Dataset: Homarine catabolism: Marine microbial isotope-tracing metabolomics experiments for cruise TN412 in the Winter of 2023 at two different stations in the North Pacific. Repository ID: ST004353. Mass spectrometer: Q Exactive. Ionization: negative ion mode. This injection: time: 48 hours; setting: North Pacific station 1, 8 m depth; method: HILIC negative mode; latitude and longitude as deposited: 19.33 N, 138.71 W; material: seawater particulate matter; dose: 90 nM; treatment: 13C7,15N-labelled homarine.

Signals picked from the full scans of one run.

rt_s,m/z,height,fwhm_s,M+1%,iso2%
1471,710.115,2.3e5,13,-,-
1471,333.899,2.2e5,10,-,-
1472,111.055,4.9e5,30,-,-
1472,123.019,4.8e5,14,-,-
1473,115.075,3.7e5,86,-,-
1473,473.860,2.6e5,8,-,-
1473,538.820,2.6e5,10,-,-
1474,515.851,3.9e5,5,-,-
1474,381.880,2.6e5,27,-,-
1476,116.024,2.6e5,9,-,-
1476,154.061,2.3e5,13,-,-
1476,85.040,2.3e5,8,-,-
1476,83.024,6.6e6,31,-,-
1476,91.029,2.0e6,38,-,-
1476,65.997,1.3e6,5,-,-
1476,97.040,9.0e5,24,-,-
1476,113.035,8.3e5,5,-,-
1476,72.008,4.6e5,28,-,-
1476,67.029,3.8e5,41,-,-
1476,191.057,3.2e5,4,-,-
1476,110.024,3.0e5,20,-,-
1476,438.866,2.5e5,20,-,-
1476,155.045,2.4e5,7,-,-
1477,94.029,4.9e5,36,-,-
1477,138.066,3.6e5,19,-,-
1477,179.057,3.1e5,12,-,-
1477,101.035,2.4e5,10,-,-
1478,61.001,6.2e5,13,-,-
1478,505.834,3.1e5,29,-,-
1478,704.105,2.2e5,6,-,-
1479,389.877,1.7e6,7,-,-
1479,399.870,3.8e5,24,-,-
1479,143.107,2.3e5,5,-,-
1479,121.029,2.2e5,70,-,-
1480,162.959,7.0e7,38,-,-
1480,468.856,6.9e5,21,-,-
1480,129.030,2.5e5,21,-,-
1481,268.925,2.3e7,33,3,3
1481,601.806,2.1e6,24,-,-
1481,590.815,1.8e6,28,-,-
1481,621.815,1.5e6,17,-,-
1481,663.807,1.2e6,19,-,-
1481,674.798,1.2e6,22,-,-
1481,568.833,1.1e6,19,-,-
1481,537.833,1.1e6,20,-,-
1481,473.860,7.6e5,13,-,-
1481,652.817,7.1e5,18,-,-
1481,431.868,6.3e5,23,-,-
1481,736.798,4.6e5,13,-,-
1481,386.881,3.0e5,11,-,-
1482,716.789,8.2e5,22,-,-
1482,792.743,5.5e5,17,-,-
1482,789.739,5.3e5,18,-,-
1482,315.902,3.7e5,19,-,-
1482,93.033,3.4e5,11,-,-
1482,261.918,3.4e5,15,-,-
1482,402.372,3.3e5,12,-,-
1482,825.393,3.3e5,10,-,-
1482,158.007,2.7e5,497,-,-
1482,102.989,2.4e5,13,-,-
1483,754.418,4.9e5,18,97,-
1483,811.762,4.6e5,18,-,-
1484,96.987,3.7e6,40,-,-
1484,732.761,3.7e5,15,-,-
1484,708.271,2.5e5,6,-,-
1484,761.253,2.4e5,11,-,-
1485,228.932,7.5e7,36,-,-
1485,294.904,5.9e7,33,-,-
1485,188.939,3.0e7,37,-,-
1485,122.967,2.6e7,39,-,-
1485,440.861,2.6e7,29,6,-
1485,206.950,6.0e6,35,-,-
1485,348.388,4.3e6,29,-,-
1485,368.384,3.9e6,27,-,-
1485,654.789,3.6e6,21,10,-
1485,844.722,2.0e6,21,20,-
1485,707.770,1.8e6,18,-,-
1485,633.294,1.5e6,18,-,-
1485,643.797,1.3e6,23,-,-
1485,614.801,9.9e5,20,-,-
1485,813.734,9.3e5,21,-,-
1485,719.096,7.5e5,9,-,-
1485,752.766,6.7e5,15,-,-
1485,655.290,6.4e5,15,58,-
1485,480.853,6.3e5,13,-,-
1485,873.377,6.2e5,11,-,-
1485,758.783,6.1e5,17,-,-
1485,704.107,5.9e5,12,-,-
1485,746.756,5.5e5,10,-,-
1485,82.040,3.5e5,32,-,-
1485,782.077,3.0e5,8,-,-
1485,314.918,2.5e5,15,-,-
1485,346.888,2.2e5,7,-,-
1485,347.886,4.3e7,29,-,-
1485,612.797,2.9e7,26,-,-
1485,100.984,2.6e7,33,-,-
1485,506.832,2.0e7,29,7,3
1485,144.975,1.7e7,27,3,2
1485,824.726,1.5e7,22,11,4
1485,559.815,1.3e7,22,11,-
1485,685.775,8.2e6,21,-,-
1485,632.792,8.1e6,21,-,-
1485,140.977,6.1e6,36,-,-
1485,526.827,3.8e6,22,11,-
1485,791.740,3.1e6,21,-,-
1485,683.440,3.0e6,18,-,-
1485,613.298,2.6e6,21,-,-
1485,696.776,2.4e6,15,-,-
1485,560.316,1.9e6,21,75,-
1485,732.093,1.7e6,21,-,-
1485,767.414,1.5e6,16,-,-
1485,719.263,1.5e6,20,-,-
1485,739.260,1.1e6,22,87,-
1485,610.824,9.0e5,17,-,-
1485,246.942,7.3e5,28,-,-
1485,100.000,7.0e5,27,-,-
1485,833.744,6.6e5,17,-,-
1485,454.352,6.4e5,15,-,-
1485,866.717,6.1e5,22,-,-
1485,747.790,6.0e5,8,-,-
1485,768.082,4.8e5,8,-,-
1485,124.971,4.4e5,23,-,-
1485,803.070,4.3e5,10,-,-
1485,557.842,3.5e5,13,-,-
1485,689.452,3.3e5,14,-,-
1485,139.993,2.8e5,12,-,-
1486,184.967,6.3e6,37,-,-
1486,580.312,1.2e6,12,80,-
1486,271.938,1.1e6,14,-,-
1486,838.057,1.1e6,14,-,-
1486,683.774,8.0e5,9,-,-
1486,758.751,7.8e5,10,-,-
1486,825.227,7.3e5,15,-,-
1486,161.975,6.6e5,13,-,-
1486,527.330,6.5e5,10,63,-
1486,682.125,4.1e5,9,-,-
1486,739.429,4.1e5,7,-,-
1486,730.785,3.8e5,13,-,-
1486,417.895,3.1e5,9,-,-
1486,84.027,3.0e5,27,-,-
1486,128.979,2.7e5,22,-,-
1486,124.062,2.3e5,13,-,-
1487,367.882,4.3e7,28,6,-
1487,453.850,5.4e6,26,8,-
1487,401.370,4.4e6,27,-,-
1487,311.930,8.1e5,13,-,-
1487,165.973,7.1e5,21,-,-
1487,845.225,6.1e5,22,63,-
1487,710.116,5.5e5,4,-,-
1487,825.060,4.6e5,18,-,-
1487,515.851,4.4e5,15,-,-
1487,878.209,4.0e5,13,81,-
1487,788.089,3.3e5,17,-,-
1488,400.868,1.0e8,29,-,-
1488,334.896,6.2e7,33,-,-
1488,718.762,1.3e7,21,12,-
1488,665.779,1.1e7,21,10,-
1488,546.825,1.0e7,29,7,6
1488,579.810,9.3e6,20,11,-
1488,738.758,5.9e6,22,-,-
1488,771.744,4.3e6,21,13,-
1488,348.888,2.6e6,26,-,-
1488,613.800,2.3e6,24,-,-
1488,789.404,1.7e6,13,-,-
1488,652.790,1.7e6,28,-,-
1488,686.277,1.4e6,21,-,-
1488,877.707,1.4e6,11,-,-
1488,295.405,1.3e6,28,-,-
1488,749.762,1.2e6,18,-,-
1488,633.795,1.0e6,13,-,-
1488,727.780,6.3e5,27,-,-
1488,780.760,5.7e5,21,-,-
1488,717.447,4.6e5,15,-,-
1488,626.128,4.5e5,10,-,-
1488,377.902,4.0e5,13,-,-
1488,860.381,3.3e5,7,-,-
1488,622.317,3.1e5,17,-,-
1488,750.263,2.8e5,8,-,-
1489,754.083,2.7e6,12,-,-
1489,666.281,2.3e6,10,50,-
1489,760.753,1.2e6,20,-,-
1489,860.046,1.1e6,9,-,-
1489,792.242,8.0e5,10,-,-
1489,205.965,7.8e5,17,-,-
1489,732.428,6.5e5,18,-,-
1489,817.398,6.2e5,19,-,-
1489,315.402,6.1e5,17,-,-
1489,897.706,5.6e5,17,-,-
1489,767.749,5.6e5,8,-,-
1489,602.307,5.4e5,21,57,-
1489,864.718,5.0e5,20,-,-
1489,738.112,4.4e5,22,-,-
1489,226.894,2.9e5,11,-,-
1490,166.957,1.1e7,41,-,-
1490,314.900,4.5e6,29,-,-
1490,648.118,1.1e6,10,-,-
1490,495.842,9.4e5,17,-,-
1490,420.864,6.9e5,26,-,-
1490,705.798,6.7e5,22,-,-
1490,769.771,6.6e5,22,-,-
